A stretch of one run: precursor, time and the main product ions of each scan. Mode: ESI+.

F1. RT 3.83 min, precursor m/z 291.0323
{"ms2": [[117.073, 8], [122.998, 8], [133.058, 7], [145.066, 20], [158.976, 100], [159.981, 11], [160.973, 38], [165.082, 7], [172.075, 6], [201.086, 6], [202.022, 7], [211.206, 7], [212.176, 9], [219.096, 7], [231.099, 8], [259.150, 8], [282.124, 7], [291.032, 45]]}

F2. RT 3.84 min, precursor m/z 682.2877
{"ms2": [[131.049, 10], [152.085, 4], [162.070, 5], [163.076, 8], [165.017, 8], [179.035, 6], [195.203, 5], [235.095, 8], [271.095, 11], [337.104, 58], [338.114, 10], [365.136, 100], [366.143, 31], [367.144, 5], [519.202, 10], [547.189, 6], [565.206, 34], [566.211, 22]]}

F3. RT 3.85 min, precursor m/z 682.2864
{"ms2": [[131.049, 7], [137.062, 5], [165.016, 10], [192.104, 5], [243.093, 4], [259.094, 4], [269.080, 4], [271.094, 4], [301.103, 6], [337.105, 38], [338.111, 14], [365.137, 100], [366.142, 25], [519.201, 5], [547.196, 11], [565.210, 37], [566.209, 13], [680.344, 5]]}

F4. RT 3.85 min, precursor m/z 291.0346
{"ms2": [[85.098, 9], [105.034, 11], [107.046, 11], [117.074, 11], [145.062, 18], [149.060, 17], [154.004, 9], [158.978, 100], [160.976, 22], [189.111, 10], [191.093, 11], [191.157, 12], [201.096, 16], [202.958, 9], [221.103, 16], [255.170, 11], [289.174, 12], [291.035, 45]]}

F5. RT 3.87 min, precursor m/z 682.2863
{"ms2": [[145.105, 5], [149.057, 5], [165.020, 6], [180.098, 7], [235.094, 5], [251.094, 6], [271.197, 7], [301.154, 7], [337.105, 44], [338.106, 18], [343.165, 7], [365.134, 100], [366.138, 25], [428.248, 5], [519.218, 6], [565.198, 29], [566.214, 17], [679.369, 7]]}

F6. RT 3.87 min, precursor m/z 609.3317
{"ms2": [[126.090, 9], [132.102, 8], [136.074, 8], [143.105, 8], [180.101, 100], [181.105, 27], [282.084, 9], [287.143, 9], [293.164, 13], [303.171, 69], [304.180, 20], [305.187, 8], [319.146, 8], [337.102, 14], [438.191, 8], [484.246, 22], [607.289, 8], [609.331, 38]]}

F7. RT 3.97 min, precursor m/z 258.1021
{"ms2": [[86.991, 6], [105.036, 17], [112.993, 6], [117.090, 13], [157.056, 7], [160.992, 8], [163.074, 13], [164.078, 24], [179.000, 18], [197.009, 23], [197.086, 14], [206.091, 7], [209.060, 7], [215.021, 67], [217.027, 6], [237.936, 7], [240.131, 7], [258.101, 100]]}

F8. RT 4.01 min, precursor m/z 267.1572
{"ms2": [[83.061, 3], [99.077, 6], [113.102, 4], [116.965, 3], [121.100, 3], [127.074, 4], [127.114, 4], [139.010, 5], [167.072, 3], [173.021, 4], [175.035, 4], [193.121, 3], [213.050, 4], [241.087, 4], [246.150, 4], [249.148, 5], [251.193, 5], [267.156, 100]]}

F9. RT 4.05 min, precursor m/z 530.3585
{"ms2": [[110.070, 14], [149.911, 9], [156.075, 44], [160.973, 11], [227.169, 11], [261.116, 23], [275.031, 15], [277.040, 9], [399.391, 9], [433.248, 11], [439.197, 8], [494.338, 12], [512.350, 20], [513.354, 19], [524.998, 8], [527.244, 12], [528.337, 9], [530.356, 100]]}

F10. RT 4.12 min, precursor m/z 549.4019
{"ms2": [[158.089, 3], [175.119, 5], [233.080, 6], [243.210, 3], [279.214, 2], [337.107, 46], [338.107, 3], [349.163, 2], [361.137, 2], [413.238, 3], [429.215, 2], [432.251, 2], [496.352, 4], [497.362, 3], [511.186, 3], [527.185, 3], [547.353, 4], [549.402, 100]]}

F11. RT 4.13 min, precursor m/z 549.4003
{"ms2": [[129.068, 3], [147.116, 2], [175.122, 5], [223.134, 3], [233.074, 3], [337.105, 47], [338.103, 6], [339.108, 5], [352.185, 2], [413.235, 5], [431.242, 4], [527.203, 2], [531.384, 4], [545.201, 5], [546.272, 3], [546.323, 3], [547.351, 5], [549.402, 100]]}

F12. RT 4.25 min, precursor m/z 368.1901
{"ms2": [[101.062, 5], [111.027, 5], [116.073, 5], [121.064, 5], [124.880, 4], [132.012, 13], [145.103, 5], [160.039, 4], [161.132, 5], [192.034, 8], [217.040, 4], [263.151, 4], [308.168, 26], [322.170, 7], [351.217, 6], [351.272, 6], [366.139, 32], [368.190, 100]]}

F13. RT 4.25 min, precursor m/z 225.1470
{"ms2": [[97.024, 7], [99.085, 9], [101.057, 6], [101.093, 7], [133.100, 13], [139.101, 7], [141.085, 12], [163.110, 7], [171.069, 7], [177.086, 9], [180.105, 10], [189.045, 9], [189.127, 6], [207.104, 6], [207.135, 7], [211.108, 6], [223.017, 8], [225.149, 100]]}

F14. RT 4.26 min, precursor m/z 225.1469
{"ms2": [[111.037, 11], [122.104, 9], [135.086, 10], [139.111, 10], [149.099, 8], [159.069, 10], [180.139, 8], [185.104, 18], [192.151, 8], [193.071, 8], [202.106, 23], [203.057, 8], [207.131, 8], [211.117, 10], [212.116, 9], [215.031, 10], [217.016, 8], [225.147, 100]]}

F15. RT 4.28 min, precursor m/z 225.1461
{"ms2": [[83.049, 3], [105.034, 10], [112.036, 3], [138.101, 6], [147.083, 3], [151.040, 4], [168.088, 3], [174.987, 5], [179.966, 4], [188.101, 5], [202.080, 4], [207.146, 10], [208.034, 7], [210.013, 6], [210.037, 3], [215.025, 5], [221.046, 4], [225.146, 100]]}

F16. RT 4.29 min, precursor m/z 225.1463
{"ms2": [[83.085, 6], [87.042, 6], [122.990, 9], [127.149, 6], [134.106, 6], [136.937, 11], [138.027, 6], [139.108, 10], [149.095, 8], [150.035, 6], [184.146, 6], [192.998, 9], [193.038, 7], [193.112, 14], [202.045, 7], [202.103, 12], [207.124, 8], [225.147, 100]]}

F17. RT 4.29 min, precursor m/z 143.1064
{"ms2": [[91.037, 6], [101.097, 4], [107.083, 6], [116.978, 6], [124.038, 7], [125.097, 10], [126.053, 6], [143.105, 100]]}

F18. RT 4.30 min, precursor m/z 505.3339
{"ms2": [[117.080, 5], [119.063, 5], [153.098, 5], [172.105, 4], [181.055, 4], [212.103, 6], [228.146, 5], [252.104, 5], [282.173, 4], [295.146, 4], [339.141, 4], [347.154, 4], [349.221, 4], [463.246, 6], [503.247, 5], [503.289, 5], [503.341, 5], [505.335, 100]]}

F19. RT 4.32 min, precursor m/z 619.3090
{"ms2": [[141.093, 17], [197.101, 14], [269.131, 15], [299.142, 74], [300.142, 20], [301.150, 19], [307.157, 22], [333.183, 14], [351.196, 15], [367.206, 17], [389.094, 15], [465.227, 17], [494.226, 57], [495.238, 19], [587.285, 100], [588.293, 43], [589.298, 27], [616.374, 15]]}

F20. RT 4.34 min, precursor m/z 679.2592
{"ms2": [[201.050, 2], [332.110, 2], [337.105, 47], [338.081, 5], [338.105, 12], [339.104, 3], [351.211, 2], [353.229, 6], [362.174, 2], [365.069, 5], [365.135, 100], [366.140, 27], [367.123, 2], [389.172, 3], [397.926, 2], [501.899, 2], [576.255, 2], [677.413, 2]]}

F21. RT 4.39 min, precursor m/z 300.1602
{"ms2": [[83.051, 10], [112.076, 66], [123.118, 10], [141.069, 54], [149.060, 11], [163.147, 17], [169.065, 44], [187.101, 16], [189.077, 12], [212.116, 12], [215.068, 31], [219.161, 10], [226.105, 10], [235.176, 10], [260.113, 13], [265.177, 10], [289.156, 11], [300.161, 100]]}

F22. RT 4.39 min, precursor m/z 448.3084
{"ms2": [[123.118, 23], [125.102, 19], [133.065, 100], [193.123, 15], [205.166, 17], [254.095, 16], [297.133, 17], [309.259, 27], [321.212, 16], [355.259, 20], [357.244, 20], [414.318, 17], [415.323, 19], [429.187, 22], [443.072, 16], [446.227, 17], [446.298, 18], [448.307, 72]]}

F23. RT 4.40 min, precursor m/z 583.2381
{"ms2": [[148.117, 12], [222.152, 14], [223.111, 11], [267.157, 51], [299.139, 40], [300.136, 12], [302.227, 11], [325.074, 11], [329.165, 11], [337.099, 20], [338.108, 10], [463.191, 15], [467.264, 11], [580.321, 10], [581.282, 11], [581.330, 18], [581.357, 27], [583.240, 100]]}

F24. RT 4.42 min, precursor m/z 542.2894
{"ms2": [[162.112, 100], [163.115, 7], [166.051, 4], [237.175, 2], [337.103, 8], [339.270, 2], [381.186, 3], [393.213, 2], [411.095, 2], [440.326, 2], [483.215, 8], [484.233, 3], [522.340, 4], [523.311, 3], [525.268, 3], [539.300, 2], [540.343, 3], [542.291, 33]]}

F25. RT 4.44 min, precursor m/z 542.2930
{"ms2": [[128.061, 5], [162.113, 100], [163.117, 6], [189.102, 5], [251.175, 5], [281.784, 6], [295.110, 5], [337.107, 15], [339.169, 6], [451.051, 5], [483.212, 14], [507.351, 7], [507.488, 10], [521.943, 6], [539.203, 6], [539.330, 7], [540.367, 7], [542.292, 27]]}

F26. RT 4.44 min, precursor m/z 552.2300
{"ms2": [[207.102, 8], [338.115, 11], [395.215, 10], [413.238, 41], [431.252, 15], [493.196, 11], [494.206, 13], [511.203, 28], [512.195, 8], [529.216, 100], [530.217, 39], [547.229, 21], [549.307, 12], [549.359, 13], [549.411, 13], [550.308, 8], [550.376, 11], [550.426, 10]]}

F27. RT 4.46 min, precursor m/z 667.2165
{"ms2": [[133.056, 2], [135.118, 2], [221.084, 2], [308.021, 3], [337.105, 74], [337.168, 3], [338.107, 11], [339.116, 5], [353.098, 100], [354.101, 12], [355.101, 4], [355.209, 2], [356.119, 2], [397.267, 4], [487.082, 3], [491.069, 2], [576.571, 3], [607.816, 2]]}

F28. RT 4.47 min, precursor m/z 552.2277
{"ms2": [[303.128, 10], [315.137, 9], [337.108, 12], [395.227, 46], [413.236, 81], [414.240, 18], [431.242, 29], [432.251, 11], [493.198, 26], [495.206, 9], [511.201, 33], [529.215, 100], [530.212, 43], [547.226, 33], [549.310, 13], [549.367, 15], [549.444, 10], [550.377, 14]]}

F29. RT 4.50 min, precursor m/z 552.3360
{"ms2": [[119.084, 14], [212.944, 14], [337.102, 31], [339.109, 13], [395.226, 22], [413.234, 73], [414.240, 16], [430.165, 15], [493.161, 13], [529.215, 100], [530.205, 20], [534.326, 36], [535.336, 15], [547.228, 48], [549.242, 17], [549.300, 24], [549.372, 27], [552.334, 86]]}

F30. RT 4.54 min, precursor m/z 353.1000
{"ms2": [[87.046, 1], [146.056, 2], [149.059, 2], [151.115, 2], [163.085, 2], [177.171, 2], [178.955, 2], [186.997, 2], [195.064, 2], [196.162, 2], [201.124, 2], [212.135, 3], [213.171, 2], [239.181, 2], [252.085, 2], [333.206, 3], [351.214, 11], [353.102, 100]]}

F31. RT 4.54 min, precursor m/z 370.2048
{"ms2": [[105.001, 6], [132.013, 24], [145.100, 10], [149.137, 10], [150.044, 6], [154.079, 9], [172.042, 6], [179.003, 7], [189.167, 12], [215.111, 7], [260.264, 7], [265.146, 7], [310.187, 14], [324.202, 11], [325.203, 7], [352.182, 9], [368.180, 9], [370.208, 100]]}

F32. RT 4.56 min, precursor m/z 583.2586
{"ms2": [[209.102, 7], [211.126, 4], [225.101, 7], [227.117, 6], [238.109, 5], [267.155, 6], [269.130, 5], [296.128, 3], [297.125, 60], [298.126, 18], [299.146, 7], [365.133, 6], [393.175, 3], [465.230, 4], [524.237, 4], [565.251, 3], [581.303, 3], [583.255, 100]]}

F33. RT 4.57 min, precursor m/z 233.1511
{"ms2": [[99.078, 7], [103.072, 8], [131.064, 8], [147.081, 8], [148.078, 7], [163.023, 7], [163.075, 9], [172.060, 10], [175.154, 8], [181.070, 8], [190.106, 6], [197.017, 14], [200.084, 9], [203.075, 10], [215.018, 17], [217.022, 8], [218.060, 10], [233.154, 100]]}

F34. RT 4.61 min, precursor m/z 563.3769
{"ms2": [[221.106, 2], [227.127, 2], [245.068, 2], [247.137, 3], [269.136, 3], [277.190, 2], [317.210, 2], [337.061, 2], [337.107, 6], [338.105, 4], [371.748, 2], [387.085, 2], [443.226, 3], [535.761, 2], [560.345, 2], [561.342, 11], [561.387, 4], [563.372, 100]]}

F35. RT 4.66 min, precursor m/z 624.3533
{"ms2": [[131.086, 1], [145.101, 1], [161.133, 1], [187.136, 1], [281.116, 1], [337.103, 6], [523.299, 2], [524.306, 2], [578.357, 1], [589.304, 1], [606.346, 3], [607.321, 1], [621.361, 2], [621.407, 1], [622.030, 6], [622.338, 1], [622.371, 1], [624.352, 100]]}

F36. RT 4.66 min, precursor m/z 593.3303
{"ms2": [[124.076, 8], [180.102, 100], [181.104, 10], [184.072, 6], [279.195, 6], [303.171, 91], [304.175, 10], [319.183, 6], [337.109, 13], [343.165, 13], [344.171, 15], [373.207, 7], [375.211, 6], [468.242, 11], [469.258, 8], [470.249, 6], [591.321, 18], [593.330, 33]]}

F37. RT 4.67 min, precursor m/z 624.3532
{"ms2": [[177.114, 2], [304.019, 3], [307.192, 2], [337.104, 12], [338.109, 4], [359.141, 3], [365.141, 2], [366.134, 3], [592.310, 2], [606.346, 6], [608.356, 4], [621.354, 3], [621.390, 5], [622.033, 6], [622.190, 3], [622.330, 2], [622.402, 3], [624.354, 100]]}

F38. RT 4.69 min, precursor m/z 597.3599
{"ms2": [[142.943, 13], [180.103, 100], [302.209, 12], [303.169, 33], [304.170, 16], [305.182, 28], [331.128, 10], [337.102, 15], [349.198, 22], [409.254, 14], [424.192, 10], [577.334, 10], [594.315, 10], [594.408, 10], [595.219, 10], [595.324, 56], [595.363, 32], [597.360, 56]]}

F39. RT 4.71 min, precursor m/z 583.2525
{"ms2": [[269.136, 9], [335.219, 17], [336.222, 3], [337.105, 100], [338.108, 13], [580.325, 3], [580.362, 3], [581.309, 2], [581.365, 2], [583.254, 5]]}

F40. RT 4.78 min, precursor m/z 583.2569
{"ms2": [[168.084, 4], [238.112, 5], [251.113, 4], [252.123, 6], [267.160, 8], [284.111, 5], [337.104, 14], [338.110, 5], [343.129, 16], [344.137, 4], [410.194, 4], [495.203, 10], [496.205, 6], [510.228, 6], [569.236, 5], [580.364, 4], [581.333, 12], [583.256, 100]]}

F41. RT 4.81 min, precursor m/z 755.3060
{"ms2": [[137.058, 13], [157.102, 9], [183.121, 9], [253.154, 11], [334.021, 9], [335.197, 9], [342.137, 9], [365.133, 25], [366.145, 11], [374.209, 10], [444.220, 11], [576.261, 11], [635.264, 16], [695.296, 25], [696.298, 12], [697.296, 11], [753.509, 12], [755.312, 100]]}

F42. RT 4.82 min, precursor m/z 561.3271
{"ms2": [[125.097, 25], [189.114, 44], [213.111, 34], [227.128, 37], [245.140, 27], [299.190, 20], [337.110, 23], [373.216, 40], [387.237, 37], [401.220, 26], [402.221, 25], [415.237, 30], [525.309, 25], [526.303, 31], [543.318, 81], [544.320, 35], [559.325, 23], [561.334, 100]]}

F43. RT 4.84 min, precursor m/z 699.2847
{"ms2": [[123.113, 9], [195.109, 12], [245.100, 9], [259.124, 12], [309.202, 10], [311.122, 9], [337.110, 11], [340.166, 9], [365.145, 9], [383.185, 11], [411.144, 10], [503.245, 31], [504.251, 14], [506.264, 12], [562.262, 14], [563.268, 27], [697.344, 10], [699.286, 100]]}

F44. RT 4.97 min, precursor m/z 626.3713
{"ms2": [[137.059, 2], [147.128, 3], [233.080, 11], [246.978, 2], [292.118, 6], [306.134, 2], [316.279, 2], [332.145, 2], [337.110, 4], [413.270, 3], [447.242, 3], [608.369, 8], [609.369, 5], [623.304, 26], [623.441, 3], [624.308, 10], [624.355, 5], [626.369, 100]]}

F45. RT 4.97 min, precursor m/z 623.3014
{"ms2": [[137.097, 13], [161.063, 16], [191.056, 19], [216.165, 14], [233.081, 20], [307.163, 14], [308.152, 15], [337.102, 33], [398.221, 14], [419.205, 16], [437.216, 30], [490.299, 14], [608.366, 75], [609.370, 18], [621.310, 23], [621.354, 18], [621.408, 32], [623.304, 100]]}

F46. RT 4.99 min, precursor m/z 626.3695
{"ms2": [[190.132, 3], [209.132, 4], [227.133, 5], [233.078, 6], [248.102, 3], [316.283, 3], [337.110, 4], [411.252, 3], [413.266, 3], [414.289, 3], [454.228, 3], [508.295, 3], [608.338, 6], [609.356, 3], [623.303, 20], [624.309, 9], [624.644, 4], [626.371, 100]]}

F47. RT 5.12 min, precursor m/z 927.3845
{"ms2": [[365.211, 7], [410.126, 7], [426.242, 12], [437.185, 25], [438.198, 8], [522.748, 7], [632.171, 8], [678.977, 7], [747.318, 9], [748.333, 8], [807.340, 13], [867.308, 8], [867.352, 13], [868.357, 8], [922.945, 11], [923.009, 57], [924.019, 41], [927.383, 100]]}

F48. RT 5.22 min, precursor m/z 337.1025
{"ms2": [[83.087, 1], [335.221, 16], [337.105, 100]]}

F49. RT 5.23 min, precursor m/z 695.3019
{"ms2": [[179.069, 9], [267.205, 10], [289.151, 9], [335.215, 29], [337.109, 40], [338.105, 11], [357.276, 12], [364.889, 9], [365.134, 15], [379.117, 28], [379.248, 9], [381.131, 100], [381.180, 10], [382.133, 9], [384.257, 13], [431.254, 12], [693.344, 28], [693.432, 23]]}

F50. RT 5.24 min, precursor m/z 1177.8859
{"ms2": [[215.180, 2], [339.268, 6], [357.280, 100], [358.282, 25], [359.286, 3], [375.290, 13], [376.294, 4], [785.594, 43], [786.597, 22], [787.601, 7]]}

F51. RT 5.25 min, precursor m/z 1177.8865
{"ms2": [[215.180, 2], [339.269, 6], [357.280, 100], [358.283, 27], [359.286, 3], [375.290, 13], [376.293, 3], [785.594, 46], [786.597, 24], [787.601, 7]]}

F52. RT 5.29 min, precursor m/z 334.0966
{"ms2": [[105.033, 15], [149.060, 100], [150.063, 14], [179.001, 2], [197.013, 4], [215.022, 4], [334.097, 24]]}

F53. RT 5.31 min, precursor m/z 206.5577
{"ms2": [[83.062, 8], [105.033, 100], [106.035, 8], [124.086, 16], [139.108, 7], [150.984, 17], [160.991, 13], [165.112, 11], [166.102, 8], [166.119, 8], [177.004, 6], [178.999, 22], [181.033, 7], [189.117, 7], [195.043, 16], [196.994, 14], [197.014, 31], [204.055, 9]]}

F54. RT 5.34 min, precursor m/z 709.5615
{"ms2": [[97.101, 6], [149.059, 100], [150.064, 12], [155.109, 5], [245.225, 5], [263.232, 6], [281.246, 18], [282.249, 6], [299.258, 31], [315.121, 4], [316.118, 4], [317.271, 10], [337.104, 13], [338.112, 4], [355.265, 4], [357.278, 28], [358.276, 7], [393.258, 4]]}

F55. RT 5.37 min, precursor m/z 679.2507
{"ms2": [[263.238, 2], [337.106, 37], [338.108, 10], [355.287, 2], [365.136, 100], [366.141, 20], [367.146, 4], [677.444, 4]]}

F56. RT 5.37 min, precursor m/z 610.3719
{"ms2": [[121.101, 2], [221.099, 2], [234.114, 1], [252.273, 2], [282.282, 10], [283.278, 1], [300.293, 6], [303.234, 2], [337.104, 8], [338.108, 2], [339.118, 1], [365.023, 1], [509.320, 1], [510.328, 3], [592.359, 2], [595.339, 1], [607.365, 1], [610.376, 100]]}

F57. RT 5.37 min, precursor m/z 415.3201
{"ms2": [[105.069, 13], [133.063, 60], [149.059, 80], [150.068, 15], [161.137, 12], [167.997, 11], [173.134, 11], [213.161, 13], [249.182, 11], [281.144, 20], [306.281, 17], [337.110, 19], [395.377, 13], [397.313, 100], [398.309, 13], [413.270, 12], [413.303, 28], [415.317, 55]]}

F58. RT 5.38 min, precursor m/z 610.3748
{"ms2": [[163.082, 1], [206.079, 2], [234.119, 2], [235.170, 1], [282.279, 10], [293.207, 2], [300.289, 7], [320.150, 2], [337.104, 11], [338.113, 4], [451.046, 2], [509.312, 2], [510.323, 2], [511.322, 2], [592.361, 1], [593.361, 2], [607.411, 2], [610.373, 100]]}

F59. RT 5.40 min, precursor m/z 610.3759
{"ms2": [[162.062, 5], [171.120, 5], [187.158, 6], [237.118, 6], [252.266, 10], [282.278, 29], [293.200, 6], [300.290, 7], [303.239, 5], [337.105, 72], [337.274, 9], [338.109, 9], [339.262, 6], [349.209, 5], [515.725, 6], [589.411, 6], [607.355, 5], [610.373, 100]]}

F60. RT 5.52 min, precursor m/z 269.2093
{"ms2": [[83.085, 5], [95.087, 5], [151.145, 6], [191.018, 5], [215.024, 5], [222.126, 7], [228.975, 6], [233.196, 3], [249.072, 6], [251.201, 4], [267.155, 5], [269.208, 100]]}

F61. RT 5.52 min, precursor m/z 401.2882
{"ms2": [[82.073, 4], [84.081, 4], [105.071, 6], [110.088, 4], [127.045, 4], [129.068, 3], [139.078, 3], [147.115, 4], [198.849, 4], [235.092, 6], [287.160, 4], [383.328, 9], [387.166, 5], [393.288, 4], [399.071, 3], [399.274, 4], [399.316, 9], [401.285, 100]]}

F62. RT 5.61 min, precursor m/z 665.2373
{"ms2": [[149.070, 2], [333.203, 2], [335.121, 3], [337.107, 79], [338.110, 12], [339.117, 4], [351.120, 100], [352.124, 14], [353.123, 3], [355.120, 3], [365.135, 3], [662.336, 2], [663.322, 2], [663.363, 2], [663.419, 5]]}

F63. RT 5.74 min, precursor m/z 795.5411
{"ms2": [[151.084, 7], [184.077, 10], [194.199, 6], [215.071, 9], [242.122, 7], [280.083, 7], [308.288, 6], [361.199, 9], [366.155, 6], [389.221, 7], [448.203, 7], [519.315, 6], [791.476, 8], [792.473, 9], [792.519, 7], [793.398, 8], [793.477, 9], [795.549, 100]]}

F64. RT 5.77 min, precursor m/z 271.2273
{"ms2": [[85.063, 10], [93.068, 9], [95.087, 9], [109.095, 9], [111.115, 16], [127.080, 11], [135.114, 14], [139.112, 9], [158.123, 9], [175.141, 9], [189.163, 8], [194.957, 10], [217.194, 8], [230.138, 9], [235.197, 7], [239.239, 8], [269.205, 13], [271.229, 100]]}

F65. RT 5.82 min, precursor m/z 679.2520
{"ms2": [[337.105, 100], [338.109, 22], [339.112, 5], [365.136, 57], [366.141, 13]]}

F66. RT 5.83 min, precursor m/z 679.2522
{"ms2": [[337.105, 100], [338.108, 17], [339.109, 3], [365.135, 57], [366.141, 14]]}

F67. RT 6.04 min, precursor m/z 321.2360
{"ms2": [[81.073, 71], [107.089, 42], [121.098, 60], [135.118, 75], [153.138, 64], [193.160, 100], [197.015, 44], [197.182, 56], [198.143, 49], [211.161, 42], [240.187, 45], [281.247, 42], [303.222, 69], [305.174, 42], [319.167, 44], [319.209, 51], [319.237, 78], [319.297, 42]]}

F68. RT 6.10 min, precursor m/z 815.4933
{"ms2": [[87.041, 2], [89.059, 7], [133.087, 6], [168.107, 3], [177.112, 5], [247.206, 6], [265.161, 2], [291.233, 3], [495.249, 2], [772.443, 2], [772.939, 3], [804.494, 4], [812.051, 3], [812.495, 2], [813.011, 38], [813.432, 2], [813.515, 33], [815.490, 100]]}

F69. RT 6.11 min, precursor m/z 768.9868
{"ms2": [[87.042, 9], [89.060, 34], [124.081, 11], [133.086, 39], [144.078, 9], [177.114, 11], [221.145, 11], [247.206, 17], [265.163, 8], [291.232, 15], [407.208, 11], [451.243, 8], [728.399, 7], [760.485, 8], [760.985, 8], [766.509, 25], [767.014, 29], [768.985, 100]]}

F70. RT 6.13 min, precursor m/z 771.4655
{"ms2": [[89.061, 7], [133.086, 6], [175.100, 3], [177.112, 6], [247.209, 3], [265.165, 3], [291.230, 5], [359.296, 3], [394.331, 3], [399.287, 31], [400.292, 5], [407.201, 3], [433.264, 4], [760.474, 3], [760.972, 3], [768.987, 37], [769.484, 31], [771.463, 100]]}

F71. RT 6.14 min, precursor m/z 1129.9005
{"ms2": [[149.132, 4], [163.148, 4], [177.164, 4], [195.138, 5], [209.154, 3], [249.185, 4], [263.201, 4], [323.273, 6], [341.285, 12], [342.287, 3], [359.295, 100], [360.298, 25], [361.302, 3], [735.593, 7], [736.596, 3], [753.603, 33], [754.607, 17], [755.609, 5]]}

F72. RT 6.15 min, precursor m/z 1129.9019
{"ms2": [[149.133, 4], [163.148, 4], [177.164, 3], [195.139, 5], [209.153, 3], [249.185, 4], [263.201, 4], [323.274, 6], [341.284, 12], [342.288, 3], [359.295, 100], [360.299, 26], [361.302, 3], [735.595, 7], [736.599, 4], [753.604, 36], [754.608, 18], [755.609, 5]]}

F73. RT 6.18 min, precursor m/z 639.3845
{"ms2": [[89.061, 8], [127.149, 3], [133.085, 10], [155.101, 7], [177.111, 8], [188.105, 4], [221.137, 3], [247.208, 4], [276.158, 4], [291.230, 5], [365.134, 8], [628.395, 6], [628.894, 4], [629.399, 4], [636.905, 32], [637.288, 3], [637.408, 27], [639.384, 100]]}

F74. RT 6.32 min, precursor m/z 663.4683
{"ms2": [[89.058, 4], [125.001, 5], [133.086, 7], [184.074, 100], [185.074, 3], [319.220, 3], [323.262, 3], [349.228, 3], [365.137, 13], [366.143, 3], [367.138, 2], [451.542, 2], [502.375, 3], [657.416, 3], [660.388, 2], [661.404, 7], [661.454, 26], [663.465, 69]]}

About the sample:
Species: Homo sapiens
MS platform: maXis
Preparation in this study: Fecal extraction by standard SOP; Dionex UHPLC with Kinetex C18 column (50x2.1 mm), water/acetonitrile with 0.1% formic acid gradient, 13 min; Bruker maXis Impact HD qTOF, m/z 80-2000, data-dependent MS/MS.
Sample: material: feces
Title: Danone fermentation study
MassIVE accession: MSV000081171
